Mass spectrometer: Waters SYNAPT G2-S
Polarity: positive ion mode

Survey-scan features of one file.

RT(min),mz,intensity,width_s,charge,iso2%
9.41,185.890,4.5e2,56,-,-
9.41,285.205,4.4e2,108,-,-
9.41,160.098,3.8e2,92,-,-
9.41,114.092,3.7e2,84,-,-
9.41,365.106,3.5e2,81,-,-
9.41,524.825,3.4e2,68,-,-
9.41,556.860,3.3e2,64,-,-
9.41,692.833,3.2e2,92,-,-
9.41,295.153,3.1e2,56,-,-
9.41,310.836,2.9e2,44,-,-
9.41,221.077,2.5e2,60,-,-
9.41,103.076,2.3e2,23,-,-
9.41,179.128,1.8e2,31,-,-
9.41,363.931,1.8e2,36,-,-
9.47,301.076,1.3e3,115,1,-
9.47,252.877,1.1e3,56,-,-
9.47,327.229,1.0e3,36,-,-
9.47,236.168,8.7e2,104,-,-
9.47,247.167,5.6e2,44,-,-
9.47,150.103,4.7e2,69,-,-
9.47,371.258,4.4e2,32,-,-
9.47,262.113,4.1e2,101,-,-
9.47,229.156,4.0e2,87,-,-
9.47,177.114,3.9e2,68,-,-
9.47,167.081,3.8e2,40,-,-
9.47,121.040,3.8e2,67,-,-
9.47,456.837,3.3e2,48,-,-
9.47,263.163,3.1e2,88,-,-
9.47,164.930,2.9e2,68,-,-
9.47,126.077,2.8e2,28,-,-
9.47,284.332,2.8e2,61,-,-
9.47,200.238,2.5e2,76,-,-
9.47,280.963,2.4e2,28,-,-
9.47,319.267,2.3e2,28,-,-
9.47,133.077,2.1e2,135,-,-
9.55,430.913,1.6e3,142,-,-
9.55,531.387,1.6e3,35,-,-
9.55,427.245,1.1e3,20,-,-
9.55,261.131,1.1e3,227,-,-
9.55,174.128,9.1e2,270,-,-
9.55,256.264,9.0e2,15,-,-
9.55,799.700,5.6e2,20,-,-
9.55,136.023,5.5e2,59,-,-
9.55,128.954,5.4e2,40,-,-
9.55,566.887,5.2e2,112,-,-
9.55,175.133,5.2e2,52,-,-
9.55,182.059,4.9e2,76,-,-
9.55,236.998,4.0e2,76,-,-
9.55,174.938,3.9e2,48,-,-
9.55,624.847,3.9e2,100,-,-
9.55,249.147,3.7e2,28,-,-
9.55,368.871,3.6e2,52,-,-
9.55,326.378,3.5e2,69,-,-
9.55,221.164,3.3e2,100,-,-
9.55,307.153,3.2e2,56,-,-
9.55,138.092,3.0e2,53,-,-
9.55,760.820,3.0e2,60,-,-
9.55,289.127,2.9e2,51,-,-
9.55,309.167,2.8e2,33,-,-
9.55,311.146,2.8e2,44,-,-
9.55,182.078,2.8e2,64,-,-
9.55,770.849,2.6e2,92,-,-
9.55,272.155,2.5e2,28,-,-
9.55,203.130,2.2e2,61,-,-
9.55,514.875,2.0e2,48,-,-
9.61,166.085,2.4e3,92,1,-
9.61,185.115,9.1e2,143,-,-
9.61,239.090,7.4e2,152,-,-
9.61,378.901,5.4e2,71,-,-
9.61,137.072,5.3e2,79,-,-
9.61,446.887,4.9e2,116,-,-
9.61,335.255,4.7e2,31,-,-
9.61,339.253,4.0e2,25,-,-
9.61,801.702,3.6e2,48,-,-
9.61,388.852,3.6e2,68,-,-
9.61,138.055,3.3e2,60,-,-
9.61,361.246,3.1e2,24,-,-
9.61,189.052,2.9e2,64,-,-
9.61,785.711,2.7e2,31,-,-
9.61,124.077,2.6e2,44,-,-
9.61,151.087,2.2e2,23,-,-
9.67,273.168,2.4e3,257,-,-
9.67,261.110,1.7e3,282,-,-
9.67,357.203,1.4e3,12,-,-
9.67,199.181,1.2e3,136,-,-
9.67,179.064,1.2e3,266,-,-
9.67,352.898,8.4e2,52,-,-
9.67,135.004,7.8e2,270,-,-
9.67,200.863,5.5e2,64,-,-
9.67,270.979,4.8e2,106,-,-
9.67,241.177,4.6e2,31,-,-
9.67,809.740,4.4e2,36,-,-
9.67,164.118,4.3e2,51,-,-
9.67,227.126,3.7e2,72,-,-
9.67,265.140,3.7e2,43,-,-
9.67,178.123,3.5e2,36,-,-
9.67,155.155,3.0e2,44,-,-
9.67,180.102,2.7e2,16,-,-
9.67,231.144,2.7e2,39,-,-
9.67,828.802,2.1e2,79,-,-
9.67,405.173,1.8e2,44,-,-
9.74,383.279,7.0e2,12,-,-
9.74,207.111,6.5e2,84,-,-
9.74,255.121,6.5e2,31,-,-
9.74,193.132,5.8e2,64,-,-
9.74,634.876,5.7e2,80,-,-
9.74,161.019,4.0e2,48,-,-
9.74,375.215,3.7e2,103,-,-
9.74,262.181,3.3e2,31,-,-
9.74,329.230,2.7e2,209,-,-
9.74,456.841,2.3e2,88,-,-
9.74,801.689,2.2e2,24,-,-
9.74,165.049,2.1e2,52,-,-
9.80,250.178,1.0e3,28,-,-
9.80,266.173,8.0e2,24,-,-
9.80,137.108,7.2e2,83,-,-
9.80,800.697,6.2e2,40,-,-
9.80,231.120,5.0e2,31,-,-
9.80,259.116,4.1e2,97,-,-
9.80,329.193,3.9e2,144,-,-
9.80,221.115,3.3e2,69,-,-
9.80,263.126,3.1e2,64,-,-
9.80,175.035,2.5e2,76,-,-
9.80,271.116,2.2e2,24,-,-
9.80,231.085,2.2e2,33,-,-
9.80,249.110,2.1e2,36,-,-
9.88,501.376,3.2e3,16,-,-
9.88,320.864,8.3e2,56,-,-
9.88,301.163,7.6e2,64,-,-
9.88,106.951,4.8e2,119,-,-
9.88,235.131,4.7e2,73,-,-
9.88,258.280,4.6e2,95,-,-
9.88,149.108,3.0e2,39,-,-
9.88,354.894,2.9e2,75,-,-
9.88,199.096,2.7e2,36,-,-
9.88,291.158,2.6e2,80,-,-
9.88,336.838,2.6e2,104,-,-
9.88,610.184,2.4e2,52,-,-
9.94,271.152,9.8e2,64,-,-
9.94,809.728,4.9e2,28,-,-
9.94,166.134,3.0e2,47,-,-
9.94,299.111,2.7e2,112,-,-
9.94,166.110,2.6e2,24,-,-
9.94,457.272,2.1e2,55,-,-
9.94,151.099,2.1e2,23,-,-
9.94,190.110,1.6e2,28,-,-
10.01,465.318,1.0e3,28,-,-
10.01,385.235,1.0e3,15,-,-
10.01,243.121,9.8e2,72,-,-
10.01,289.154,8.0e2,76,-,-
10.01,317.135,7.9e2,47,-,-
10.01,331.210,7.9e2,108,-,-
10.01,176.118,6.2e2,15,-,-
10.01,201.110,5.2e2,97,-,-
10.01,191.105,5.0e2,31,-,-
10.01,231.122,5.0e2,219,-,-
10.01,133.065,4.3e2,39,-,-
10.01,259.152,4.2e2,64,-,-
10.01,277.177,4.1e2,104,-,-
10.01,442.299,3.1e2,69,-,-
10.01,293.169,3.0e2,23,-,-
10.01,253.143,2.8e2,106,-,-
10.01,267.122,2.7e2,56,-,-
10.01,257.099,2.4e2,75,-,-
10.07,257.136,1.2e3,257,-,-
10.07,191.129,2.5e2,92,-,-
10.07,190.135,2.2e2,44,-,-
10.07,126.076,1.6e2,15,-,-
10.13,216.128,5.2e2,64,-,-
10.13,302.079,3.5e2,52,-,-
10.13,758.220,2.9e2,43,-,-
10.13,153.103,2.8e2,48,-,-
10.13,158.031,2.7e2,75,-,-
10.13,126.066,2.1e2,47,-,-
10.13,321.205,2.1e2,24,-,-
10.21,158.965,2.6e3,198,-,-
10.21,427.340,1.8e3,23,-,-
10.21,339.288,1.1e3,20,-,-
10.21,383.313,9.3e2,20,-,-
10.21,261.146,4.3e2,92,-,-
10.21,361.147,3.6e2,103,-,-
10.21,207.098,3.4e2,51,-,-
10.21,838.837,3.1e2,131,-,-
10.21,779.149,2.4e2,28,-,-
10.21,139.124,1.7e2,60,-,-
10.26,187.095,6.3e2,88,-,-
10.26,831.698,4.1e2,59,-,-
10.26,800.704,3.7e2,35,-,-
10.26,702.864,3.5e2,83,-,-
10.26,181.096,3.4e2,39,-,-
10.26,760.829,2.7e2,44,-,-
10.26,299.147,2.4e2,36,-,-
10.26,152.107,1.9e2,44,-,-
10.26,806.793,1.8e2,72,-,-
10.34,315.179,9.4e2,92,-,-
10.34,349.274,7.3e2,20,1,-
10.34,294.939,5.0e2,100,-,-
10.34,182.191,2.4e2,83,-,-
10.34,180.103,1.7e2,59,-,-
10.40,165.103,2.8e2,47,-,-
